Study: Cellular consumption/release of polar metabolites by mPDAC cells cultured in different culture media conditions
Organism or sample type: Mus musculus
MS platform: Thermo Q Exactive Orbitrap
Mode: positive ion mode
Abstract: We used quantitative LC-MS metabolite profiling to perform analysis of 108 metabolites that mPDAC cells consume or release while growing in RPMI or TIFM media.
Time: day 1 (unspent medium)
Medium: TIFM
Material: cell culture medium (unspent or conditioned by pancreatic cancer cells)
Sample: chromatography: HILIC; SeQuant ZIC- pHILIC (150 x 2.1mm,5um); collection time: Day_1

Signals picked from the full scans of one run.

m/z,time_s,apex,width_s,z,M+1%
376.343,120,4.2e6,28,1,23
416.216,120,3.7e6,21,-,-
331.285,120,3.0e6,36,1,24
895.705,120,1.7e6,21,-,-
703.577,120,1.6e6,20,-,-
392.338,120,1.2e6,17,-,-
306.301,120,1.1e6,20,-,-
380.338,120,1.1e6,21,1,37
336.311,121,1.9e6,15,1,24
362.291,121,1.5e6,17,-,-
355.285,121,1.4e6,23,-,-
375.311,121,1.2e6,22,-,-
432.239,122,2.5e7,21,1,28
657.547,122,1.1e6,19,-,-
686.574,123,9.2e7,27,1,43
415.212,123,1.3e7,21,-,-
404.208,123,6.0e6,16,1,23
658.544,123,4.7e6,21,1,37
76.285,123,3.8e6,6,-,-
651.539,123,2.0e6,17,1,41
387.181,123,1.8e6,19,-,-
733.620,123,1.7e6,27,-,-
720.565,123,1.7e6,27,-,-
770.502,123,1.5e6,21,1,45
404.221,123,1.4e6,19,1,31
76.284,123,1.2e6,17,-,-
685.578,124,2.2e7,27,-,-
76.397,124,1.6e6,26,-,-
313.274,124,1.4e6,30,1,24
691.530,127,3.1e6,30,1,42
524.373,127,2.7e6,23,1,31
522.357,130,3.0e6,25,1,37
494.326,130,1.1e6,19,-,-
496.341,131,5.3e6,22,-,-
452.286,133,2.1e6,30,-,-
544.342,134,2.3e6,22,-,-
546.428,134,1.2e6,19,-,-
497.345,135,1.5e6,23,-,-
388.255,141,1.3e6,11,1,16
410.327,143,1.7e6,14,1,24
344.229,144,2.2e6,11,1,20
300.202,147,3.8e6,8,1,14
192.160,149,6.5e7,8,1,10
239.149,149,4.6e6,7,1,9
174.149,149,2.4e6,8,1,8
299.150,149,1.7e6,8,1,18
256.176,150,5.7e6,7,1,11
316.176,150,1.3e6,7,1,14
105.043,150,1.3e6,67,-,-
239.140,151,4.8e6,13,1,11
256.166,151,1.2e6,13,1,18
195.123,153,3.2e6,10,1,8
212.150,153,1.7e6,10,1,8
353.267,154,1.4e6,25,1,21
212.096,155,1.2e7,48,1,7
171.113,155,5.4e6,61,1,8
252.109,156,1.3e6,11,1,9
257.064,159,3.6e6,13,1,10
202.181,159,1.8e6,45,1,13
336.361,159,1.3e6,35,-,-
190.108,160,2.5e6,46,1,10
104.071,161,6.7e6,23,-,-
198.053,165,4.8e6,15,1,5
222.053,165,4.3e6,15,1,7
181.027,165,2.9e6,15,1,5
309.135,173,7.3e6,16,-,-
104.071,178,6.0e6,30,-,-
129.076,193,9.2e6,10,-,-
129.076,200,1.0e7,7,-,-
129.076,205,1.1e7,5,-,-
123.056,209,4.1e8,4,1,11
202.181,209,6.5e6,10,1,13
239.140,209,5.3e6,11,1,14
124.087,209,4.0e6,7,1,6
257.064,209,1.4e6,6,-,-
172.134,209,1.3e6,358,-,-
129.070,209,1.1e6,7,-,-
309.134,211,2.6e7,7,-,-
163.118,211,1.3e7,6,1,2
164.082,211,5.8e6,7,1,9
131.091,211,5.5e6,6,-,-
149.102,211,2.6e6,6,-,-
308.131,211,1.9e6,7,-,-
190.128,211,1.5e6,6,-,-
113.071,211,1.4e6,6,-,-
256.166,211,1.4e6,8,1,11
311.130,211,1.2e6,7,-,-
129.076,212,2.2e8,7,-,-
128.072,212,7.7e6,7,-,-
171.150,212,5.7e6,12,1,11
123.051,212,4.9e6,6,-,-
124.053,212,4.6e6,6,-,-
123.060,212,3.9e6,7,-,-
123.052,212,2.9e6,6,-,-
123.049,212,1.9e6,6,-,-
130.073,212,1.8e6,6,-,-
83.061,212,1.8e6,37,1,7
170.102,212,1.5e6,8,-,-
88.076,212,1.2e6,141,-,-
196.071,215,2.5e6,8,-,-
190.050,215,1.1e6,8,1,13
144.983,219,9.0e6,16,1,4
175.109,220,1.5e6,11,-,-
104.071,224,5.5e6,5,-,-
166.072,226,1.1e6,11,-,-
148.043,229,1.8e6,12,1,5
104.071,240,6.1e6,22,-,-
150.113,244,4.6e6,13,1,6
170.082,244,3.9e6,13,1,8
104.071,249,5.6e6,5,-,-
139.051,249,3.2e6,12,1,6
104.071,258,7.1e6,41,-,-
283.124,270,2.1e7,17,1,0
268.105,270,2.7e6,17,1,11
146.064,270,1.4e6,16,-,-
282.120,271,1.6e6,16,-,-
325.129,288,2.4e6,18,-,-
120.104,289,1.5e6,13,-,-
136.062,291,2.3e6,15,1,5
141.079,292,2.0e7,15,-,-
210.134,301,1.6e6,17,1,14
114.062,305,2.7e6,7,-,-
81.045,305,1.4e6,188,-,-
83.061,306,2.0e6,89,-,-
114.072,306,1.3e6,14,-,-
88.076,307,1.7e6,30,1,6
86.071,307,1.1e6,8,-,-
114.067,309,3.9e8,14,1,0
227.126,309,7.0e7,12,1,8
115.070,309,1.7e7,14,1,1
115.064,309,4.0e6,14,-,-
149.102,309,1.6e6,14,-,-
136.049,309,1.4e6,16,-,-
228.123,309,1.3e6,12,-,-
333.178,309,1.1e6,16,1,14
117.085,310,8.7e7,16,1,3
230.145,310,2.5e7,11,1,8
233.163,310,2.1e6,11,1,9
114.063,311,2.6e6,12,-,-
220.119,312,2.3e7,21,1,9
229.149,312,3.5e6,21,-,-
114.063,312,1.8e6,12,-,-
114.063,316,1.2e6,5,-,-
166.078,323,1.1e6,14,-,-
166.087,328,2.0e8,17,1,10
120.081,328,1.8e7,14,1,8
207.113,328,3.5e6,16,1,15
194.085,328,1.2e6,19,1,11
212.096,329,2.1e7,19,1,7
175.117,329,2.2e6,16,-,-
338.343,329,1.9e6,252,-,-
104.071,335,6.8e6,32,-,-
302.126,344,4.5e6,14,1,16
150.086,344,2.0e6,17,-,-
144.066,344,1.7e6,17,1,8
345.088,347,5.0e6,26,1,21
200.055,348,3.7e6,23,1,8
250.105,348,2.0e6,17,-,-
159.028,349,2.4e7,20,-,-
240.110,352,8.9e6,19,1,11
228.098,352,5.6e6,17,1,10
137.042,352,3.9e6,14,-,-
178.073,353,4.2e6,19,1,9
364.137,353,4.2e6,14,1,15
112.051,353,1.9e6,17,1,7
175.002,353,1.7e6,23,-,-
137.046,354,5.7e8,18,1,0
142.063,354,2.8e7,18,-,-
273.085,354,1.4e7,13,1,10
138.043,354,7.7e6,18,1,7
154.073,354,7.6e6,17,1,7
160.032,354,1.3e6,20,-,-
164.045,354,1.1e6,19,-,-
138.050,355,3.1e7,18,1,4
295.067,355,7.5e6,14,1,11
182.104,355,1.5e6,19,-,-
278.102,355,1.3e6,13,-,-
137.041,356,4.5e6,19,-,-
130.159,356,4.5e6,25,-,-
137.051,356,3.6e6,18,-,-
137.062,356,2.0e6,5,-,-
137.053,356,1.8e6,21,-,-
137.032,356,1.5e6,8,-,-
137.038,356,1.2e6,14,-,-
273.158,362,2.1e6,13,1,19
268.141,363,5.6e7,13,1,11
86.097,365,1.3e7,6,-,-
132.097,365,2.4e6,6,-,-
132.097,366,2.9e6,12,-,-
132.114,366,1.1e6,9,-,-
132.098,367,3.3e6,11,-,-
209.093,367,2.5e6,17,1,13
219.126,367,2.3e6,15,-,-
213.099,367,1.9e6,18,-,-
132.116,367,1.6e6,13,-,-
132.109,367,1.5e6,14,-,-
138.122,368,2.7e6,14,-,-
133.100,368,1.6e6,15,-,-
132.102,369,5.0e8,9,1,6
173.129,369,8.5e6,14,1,8
